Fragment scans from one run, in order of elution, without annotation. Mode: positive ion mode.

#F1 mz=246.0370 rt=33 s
83.0488(8)
84.0440(8)
86.0621(11)
136.0396(9)
155.1196(7)
193.0343(8)
199.0205(9)
209.0414(9)
216.9920(11)
220.1084(8)
222.0271(10)
230.1012(9)
235.9648(7)
246.0384(100)

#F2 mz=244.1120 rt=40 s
120.0787(11)
142.0351(9)
149.0560(9)
166.0855(12)
181.0456(12)
181.1352(9)
189.0652(11)
198.9730(11)
211.0384(9)
214.0629(12)
220.8900(10)
231.0443(10)
242.0163(12)
244.1146(100)

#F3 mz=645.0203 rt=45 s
134.0949(29)
164.0703(35)
182.9517(27)
244.1230(45)
327.9485(33)
348.0301(38)
403.3824(30)
412.9599(29)
478.0411(37)
488.4929(35)
514.3159(34)
539.0055(30)
600.8948(30)
645.0270(100)

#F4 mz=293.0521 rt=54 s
115.0052(14)
159.0318(12)
163.0158(8)
185.0148(12)
195.0529(16)
203.0678(9)
220.1200(11)
229.0674(9)
247.0474(34)
248.0528(14)
249.0408(12)
249.0887(8)
265.0610(100)
266.0578(12)

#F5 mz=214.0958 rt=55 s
89.0637(27)
90.0623(18)
125.9852(16)
126.0462(40)
133.0853(14)
162.0093(15)
167.0145(15)
169.0747(18)
170.0853(14)
177.0547(20)
185.1063(15)
195.1216(63)
195.9084(13)
196.1230(100)

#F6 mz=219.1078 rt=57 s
90.0555(27)
110.1054(4)
113.0608(4)
116.0316(6)
131.0758(6)
158.0762(4)
178.9338(6)
187.0595(4)
190.9631(6)
202.1065(13)
203.0259(4)
217.0530(4)
217.1039(100)
219.1095(92)

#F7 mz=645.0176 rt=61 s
99.0455(56)
145.0963(39)
250.8098(44)
374.9668(35)
416.9282(52)
575.9547(33)
591.0596(30)
600.9429(44)
622.0363(45)
623.2176(33)
634.7307(32)
642.5776(38)
642.9664(55)
645.0176(100)

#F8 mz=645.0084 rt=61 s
154.9814(63)
197.0762(54)
267.0516(59)
426.0542(65)
457.3985(54)
490.4664(57)
513.9601(52)
538.0532(70)
563.2381(100)
563.4094(54)
578.9973(70)
603.0422(54)
642.1492(52)
645.0174(72)

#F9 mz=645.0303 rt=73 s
151.0510(60)
393.9161(52)
421.3710(95)
425.2834(50)
430.4093(57)
461.9575(74)
481.9926(64)
488.9509(67)
498.0031(62)
516.8044(60)
594.6261(69)
600.8469(62)
603.8156(100)
619.4644(71)

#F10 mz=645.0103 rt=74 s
278.1497(65)
322.9756(100)
387.2527(97)
392.9471(76)
419.0131(71)
440.8879(97)
483.7566(65)
520.7561(56)
521.0219(91)
579.0853(56)
585.7991(56)
601.4675(59)
642.1738(56)
643.2640(91)

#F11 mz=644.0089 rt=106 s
296.0320(9)
357.0233(10)
411.4213(11)
455.1687(11)
463.3594(12)
517.5165(11)
522.7852(10)
537.0416(15)
565.0303(12)
578.3077(13)
602.0304(23)
637.8674(13)
641.0057(11)
644.0149(100)

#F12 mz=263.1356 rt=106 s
123.1181(3)
176.0726(3)
244.1774(2)
261.1315(100)
263.1351(35)

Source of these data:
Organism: Homo sapiens
MS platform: maXis
Study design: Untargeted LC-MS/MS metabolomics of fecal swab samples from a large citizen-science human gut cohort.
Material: feces
Extract: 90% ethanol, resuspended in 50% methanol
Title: AmericanGut3K dataset
